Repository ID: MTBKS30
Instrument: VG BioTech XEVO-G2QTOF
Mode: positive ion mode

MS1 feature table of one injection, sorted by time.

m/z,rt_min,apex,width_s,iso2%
148.060,8.12,1.5e2,4,-
91.501,8.12,1.4e2,3,-
226.180,8.12,1.3e2,3,-
184.979,8.12,2.8e2,1,-
156.992,8.12,1.6e2,4,-
158.118,8.13,1.5e2,3,-
251.198,8.13,1.3e2,3,-
130.051,8.14,1.5e2,4,-
500.343,8.14,2.3e2,3,-
158.002,8.14,3.6e2,7,-
90.508,8.14,2.8e2,2,-
500.335,8.14,2.0e2,4,-
149.927,8.14,1.9e2,4,-
184.986,8.15,4.7e2,7,-
493.227,8.15,1.6e2,3,-
279.231,8.15,2.2e2,2,-
147.928,8.15,1.8e2,3,-
128.106,8.15,1.6e2,3,-
190.961,8.15,1.4e2,1,-
281.242,8.16,1.8e2,2,-
472.300,8.16,1.4e2,4,-
285.188,8.16,1.3e2,2,-
251.197,8.16,1.3e2,1,-
265.162,8.16,4.1e2,1,-
469.252,8.16,1.6e2,2,-
158.959,8.17,4.1e2,3,-
436.258,8.17,2.4e2,4,-
498.312,8.17,2.5e2,1,-
156.991,8.17,1.7e2,4,-
451.259,8.17,1.6e2,2,-
471.294,8.17,1.3e2,4,-
141.986,8.17,1.3e2,1,-
283.168,8.18,5.0e2,5,-
169.085,8.18,4.1e2,3,-
500.294,8.18,1.6e2,4,-
283.172,8.18,4.8e2,4,-
487.288,8.18,2.7e2,4,-
158.005,8.18,2.4e2,3,-
417.243,8.18,2.2e2,2,-
451.241,8.19,2.5e2,4,-
454.255,8.19,2.0e2,4,-
265.159,8.19,5.3e2,3,-
498.323,8.19,4.1e2,5,-
407.222,8.19,2.5e2,4,-
112.518,8.19,2.1e2,3,-
491.208,8.20,3.6e2,3,-
504.319,8.20,2.4e2,3,-
569.325,8.20,1.6e2,2,-
190.958,8.20,1.4e2,7,-
139.983,8.20,1.3e2,8,-
469.279,8.20,3.2e2,2,-
507.218,8.20,2.9e2,4,-
155.106,8.20,1.7e2,3,-
148.062,8.20,1.3e2,4,-
285.178,8.20,1.3e2,2,-
512.299,8.21,1.3e2,2,-
143.039,8.21,1.3e2,2,-
223.985,8.21,1.2e2,3,-
491.223,8.22,3.3e2,2,-
307.226,8.22,2.9e2,3,-
272.106,8.22,1.8e2,3,-
140.996,8.22,1.8e2,2,-
142.118,8.22,1.5e2,4,-
435.266,8.22,2.9e2,2,-
279.232,8.23,3.2e2,2,-
234.192,8.23,2.4e2,3,-
141.984,8.23,2.0e2,3,-
469.292,8.23,1.8e2,1,-
224.166,8.23,4.5e2,4,-
326.236,8.23,1.4e2,1,-
169.977,8.23,1.3e2,5,-
265.155,8.24,1.4e2,5,-
184.983,8.24,3.8e2,8,-
525.235,8.24,2.7e2,4,-
91.504,8.24,1.8e2,6,-
131.532,8.24,1.7e2,5,-
130.049,8.24,1.6e2,2,-
188.961,8.24,1.4e2,4,-
469.273,8.24,2.0e2,2,-
417.237,8.24,2.0e2,1,-
269.190,8.24,1.9e2,3,-
453.269,8.25,3.2e2,2,-
470.296,8.25,3.0e2,1,-
149.930,8.25,2.0e2,3,-
225.168,8.25,1.5e2,3,-
147.932,8.26,1.8e2,5,-
167.144,8.26,1.5e2,3,-
435.247,8.26,1.3e2,3,-
455.278,8.29,3.2e2,3,-
286.184,8.29,2.0e2,4,-
483.234,8.29,1.6e2,3,-
437.270,8.29,4.7e2,4,-
419.263,8.29,2.7e2,3,-
188.957,8.29,2.4e2,4,-
139.987,8.29,4.0e2,6,-
519.359,8.29,2.2e2,2,-
171.149,8.29,2.0e2,2,-
511.240,8.30,4.4e2,4,-
110.016,8.30,2.1e2,3,-
281.247,8.30,2.0e2,4,-
435.256,8.30,1.4e2,4,-
267.177,8.31,3.8e2,1,-
158.962,8.31,3.4e2,3,-
111.521,8.31,3.1e2,12,-
90.502,8.31,2.4e2,5,-
491.319,8.31,1.3e2,4,-
518.352,8.31,4.5e2,1,-
130.007,8.31,2.5e2,5,-
419.253,8.31,1.8e2,2,-
195.992,8.31,1.4e2,2,-
199.169,8.31,2.5e2,3,-
511.252,8.32,2.6e2,5,-
293.212,8.32,4.1e2,2,-
295.229,8.32,2.0e2,8,-
156.990,8.33,2.0e2,2,-
163.041,8.34,3.0e2,6,-
188.957,8.34,1.8e2,1,-
169.975,8.34,1.4e2,2,-
190.955,8.34,2.2e2,6,-
130.012,8.34,2.0e2,1,-
225.192,8.34,1.8e2,2,-
293.209,8.34,3.5e2,2,-
437.266,8.34,1.8e2,2,-
195.994,8.34,1.5e2,2,-
110.019,8.35,1.8e2,5,-
90.505,8.35,3.9e2,11,-
297.244,8.36,2.4e2,2,-
279.235,8.36,2.7e2,2,-
158.958,8.36,3.0e2,2,-
169.087,8.36,2.9e2,2,-
141.982,8.37,1.8e2,6,-
351.181,8.37,1.6e2,3,-
253.214,8.37,1.3e2,3,-
443.314,8.37,2.8e2,3,-
261.222,8.38,3.2e2,4,-
325.241,8.38,2.0e2,2,-
182.961,8.38,1.9e2,2,-
199.169,8.38,1.5e2,3,-
233.189,8.38,1.6e2,1,-
267.172,8.39,2.6e2,2,-
367.654,8.39,1.8e2,2,-
295.221,8.39,1.3e2,2,-
659.362,8.40,2.0e2,3,-
435.255,8.40,1.7e2,2,-
128.106,8.40,1.4e2,3,-
279.232,8.40,3.1e2,7,-
267.176,8.40,2.6e2,2,-
169.083,8.40,2.0e2,1,-
148.061,8.40,1.7e2,2,-
335.257,8.40,2.6e2,3,-
156.989,8.40,2.3e2,5,-
139.988,8.41,4.2e2,7,-
715.327,8.41,2.9e2,2,-
91.503,8.41,1.6e2,3,-
509.231,8.41,1.4e2,7,-
354.270,8.41,2.6e2,3,-
140.993,8.41,2.3e2,4,-
368.150,8.41,1.9e2,3,-
295.226,8.41,1.5e2,2,-
143.041,8.41,1.4e2,3,-
453.259,8.42,2.2e2,2,-
227.203,8.42,1.6e2,4,-
516.318,8.42,1.4e2,4,-
283.171,8.42,1.3e2,2,-
488.296,8.42,2.6e2,4,-
188.959,8.42,1.9e2,5,-
149.930,8.43,2.3e2,4,-
147.932,8.43,1.7e2,5,-
281.247,8.43,4.1e2,5,-
213.188,8.46,2.2e2,4,-
153.131,8.46,1.6e2,3,-
182.959,8.46,1.3e2,3,-
90.507,8.46,3.5e2,4,-
111.520,8.47,3.5e2,8,-
142.123,8.47,3.3e2,2,-
111.521,8.47,3.3e2,1,-
297.239,8.47,2.4e2,2,-
227.198,8.47,2.0e2,3,-
171.145,8.47,1.5e2,7,-
225.169,8.47,1.3e2,4,-
131.533,8.48,1.8e2,5,-
186.981,8.48,2.8e2,1,-
190.958,8.48,2.0e2,3,-
470.283,8.48,1.5e2,2,-
435.256,8.49,5.3e2,4,-
188.956,8.49,2.1e2,1,-
141.986,8.49,1.7e2,3,-
476.283,8.49,5.7e2,2,-
130.050,8.49,1.8e2,7,-
435.250,8.50,3.9e2,4,-
491.216,8.50,3.3e2,3,-
163.039,8.50,2.2e2,7,-
169.978,8.50,1.5e2,1,-
94.044,8.50,1.3e2,6,-
418.245,8.52,2.2e2,2,-
130.009,8.52,1.7e2,7,-
112.518,8.52,2.2e2,4,-
176.090,8.52,1.4e2,3,-
181.121,8.53,5.2e2,3,-
267.173,8.53,2.8e2,2,-
163.035,8.53,2.2e2,3,-
130.047,8.53,1.7e2,3,-
520.345,8.53,1.3e2,3,-
281.248,8.53,2.4e2,3,-
130.005,8.53,2.4e2,3,-
225.200,8.53,1.6e2,3,-
169.085,8.54,2.1e2,9,-
149.929,8.54,2.1e2,6,-
91.504,8.54,1.3e2,2,-
267.179,8.54,2.2e2,3,-
113.016,8.55,2.8e2,8,-
148.058,8.55,1.4e2,4,-
223.990,8.56,2.8e2,3,-
91.507,8.56,1.6e2,2,-
195.995,8.56,1.4e2,3,-
111.522,8.57,3.1e2,7,-
227.201,8.57,1.6e2,3,-
142.123,8.57,3.0e2,3,-
158.963,8.58,2.2e2,4,-
279.228,8.58,2.4e2,2,-
110.021,8.58,1.8e2,6,-
225.195,8.58,1.3e2,1,-
190.958,8.59,2.2e2,6,-
367.153,8.59,1.9e2,1,-
169.976,8.59,1.5e2,6,-
130.050,8.59,1.5e2,4,-
188.958,8.59,1.4e2,6,-
199.173,8.59,1.3e2,2,-
90.505,8.62,4.0e2,3,-
279.232,8.62,2.8e2,6,-
163.036,8.62,2.2e2,3,-
94.045,8.62,1.8e2,2,-
227.197,8.62,1.6e2,3,-
112.518,8.62,2.6e2,3,-
186.978,8.62,2.0e2,3,-
435.258,8.62,1.3e2,2,-
293.210,8.64,2.1e2,1,-
147.928,8.64,1.8e2,4,-
199.165,8.64,1.3e2,3,-
279.234,8.65,3.2e2,3,-
113.017,8.65,3.2e2,1,-
128.951,8.65,1.5e2,2,-
90.506,8.65,3.1e2,2,-
186.984,8.65,2.2e2,2,-
223.992,8.65,1.6e2,2,-
182.962,8.65,1.3e2,4,-
353.261,8.65,1.3e2,2,-
476.277,8.66,4.1e2,2,-
131.532,8.66,2.0e2,3,-
130.966,8.66,1.6e2,2,-
163.038,8.67,2.5e2,2,-
91.504,8.67,2.0e2,2,-
470.259,8.67,1.3e2,2,-
156.992,8.68,2.2e2,3,-
147.930,8.68,1.9e2,4,-
130.052,8.68,1.3e2,6,-
158.118,8.68,1.3e2,3,-
130.007,8.68,1.8e2,5,-
281.247,8.69,2.6e2,1,-
186.981,8.69,2.2e2,3,-
476.289,8.69,1.7e2,1,-
102.033,8.69,1.3e2,1,-
169.085,8.69,2.5e2,3,-
251.202,8.69,1.9e2,4,-
472.313,8.69,1.8e2,1,-
227.202,8.70,2.6e2,2,-
148.060,8.70,1.8e2,3,-
190.957,8.70,1.8e2,2,-
437.270,8.70,4.0e2,6,-
493.237,8.71,1.9e2,2,-
94.044,8.71,1.8e2,2,-
281.243,8.71,1.5e2,3,-
381.078,8.71,1.4e2,4,-
267.171,8.71,1.4e2,1,-
169.978,8.71,1.3e2,1,-
141.982,8.72,2.2e2,4,-
472.305,8.72,1.9e2,4,-
199.167,8.72,1.4e2,4,-
90.507,8.73,3.1e2,4,-
140.995,8.74,2.6e2,2,-
186.977,8.74,1.7e2,3,-
101.071,8.74,1.5e2,3,-
131.533,8.74,2.1e2,2,-
437.264,8.74,2.5e2,2,-
91.502,8.74,2.2e2,1,-
188.957,8.74,1.6e2,3,-
113.103,8.74,1.4e2,2,-
225.187,8.75,1.5e2,3,-
85.078,8.75,1.4e2,2,-
153.126,8.75,1.6e2,2,-
147.931,8.76,2.1e2,1,-
156.991,8.76,1.8e2,10,-
148.059,8.76,1.6e2,4,-
438.268,8.76,1.4e2,1,-
91.505,8.76,1.8e2,1,-
158.003,8.77,2.8e2,5,-
225.161,8.77,1.8e2,3,-
113.019,8.77,2.5e2,4,-
112.519,8.80,2.9e2,4,-
297.241,8.80,2.1e2,10,-
455.284,8.80,1.9e2,4,-
419.250,8.80,1.4e2,3,-
437.277,8.80,2.9e2,3,-
130.050,8.80,1.7e2,4,-
141.986,8.80,1.4e2,2,-
493.235,8.80,1.3e2,5,-
381.074,8.80,2.0e2,3,-
275.201,8.80,1.6e2,3,-
455.276,8.80,1.6e2,3,-
158.961,8.81,3.7e2,9,-
213.181,8.81,1.4e2,2,-
437.264,8.82,2.3e2,2,-
142.126,8.82,2.1e2,4,-
142.122,8.82,3.1e2,8,-
147.928,8.82,1.3e2,2,-
91.504,8.83,2.1e2,3,-
281.249,8.83,1.8e2,1,-
165.981,8.83,1.3e2,2,-
225.199,8.84,1.4e2,2,-
158.958,8.84,1.4e2,1,-
297.248,8.84,1.8e2,3,-
195.993,8.84,1.8e2,3,-
200.164,8.84,1.5e2,1,-
110.019,8.85,2.1e2,3,-
160.096,8.85,1.4e2,1,-
223.991,8.86,1.9e2,1,-
240.159,8.86,1.6e2,1,-
253.219,8.86,1.4e2,2,-
279.233,8.86,3.4e2,2,-
295.227,8.86,2.1e2,3,-
190.959,8.86,1.8e2,3,-
186.982,8.87,2.9e2,5,-
188.955,8.87,1.4e2,3,-
281.249,8.88,2.5e2,3,-
141.985,8.88,2.2e2,1,-
113.018,8.88,2.1e2,4,-
158.000,8.88,2.7e2,4,-
158.960,8.88,2.5e2,2,-
279.224,8.88,2.3e2,1,-
128.106,8.88,2.1e2,1,-
142.991,8.89,1.9e2,2,-
195.998,8.89,1.3e2,3,-
158.963,8.90,2.3e2,2,-
141.981,8.90,1.8e2,8,-
112.518,8.90,3.5e2,5,-
142.121,8.90,3.2e2,10,-
131.534,8.90,1.7e2,5,-
91.503,8.90,2.2e2,5,-
225.189,8.90,2.1e2,2,-
153.127,8.90,1.5e2,2,-
148.060,8.91,2.0e2,5,-
156.987,8.91,1.6e2,1,-
279.231,8.92,3.6e2,3,-
295.221,8.92,2.2e2,2,-
158.004,8.92,2.1e2,3,-
439.290,8.92,1.8e2,3,-
158.114,8.92,1.5e2,2,-
147.929,8.92,1.4e2,1,-
178.991,8.92,1.3e2,1,-
141.983,8.92,2.0e2,5,-
169.086,8.92,1.7e2,5,-
113.101,8.92,1.3e2,2,-
223.989,8.93,2.4e2,1,-
140.992,8.93,2.2e2,5,-
156.990,8.94,2.4e2,4,-
158.963,8.94,2.3e2,2,-
256.916,8.94,1.3e2,3,-
163.038,8.94,2.6e2,11,-
94.044,8.97,1.7e2,2,-
284.912,8.97,1.5e2,5,-
149.929,8.98,1.7e2,1,-
140.996,8.98,2.3e2,6,-
113.016,8.98,2.1e2,5,-
130.007,8.98,1.8e2,7,-
128.106,8.98,2.5e2,3,-
281.244,8.99,2.2e2,2,-
148.062,9.00,2.1e2,2,-
223.985,9.00,1.3e2,1,-
165.986,9.01,1.4e2,3,-
85.076,9.01,1.4e2,6,-
279.229,9.02,2.2e2,2,-
113.019,9.02,2.1e2,1,-
147.932,9.02,1.8e2,5,-
163.035,9.02,1.8e2,2,-
130.048,9.02,1.6e2,3,-
113.015,9.02,2.3e2,5,-
498.321,9.02,2.1e2,2,-
190.957,9.03,1.3e2,3,-
131.532,9.03,1.8e2,3,-
169.080,9.03,1.5e2,1,-
176.093,9.03,1.5e2,2,-
139.986,9.04,4.5e2,15,-
186.980,9.04,2.9e2,2,-
435.252,9.04,1.8e2,4,-
225.196,9.04,1.9e2,1,-
435.243,9.04,1.4e2,2,-
491.225,9.04,1.3e2,3,-
142.118,9.04,2.7e2,2,-
157.995,9.04,1.3e2,1,-
226.181,9.04,1.3e2,1,-
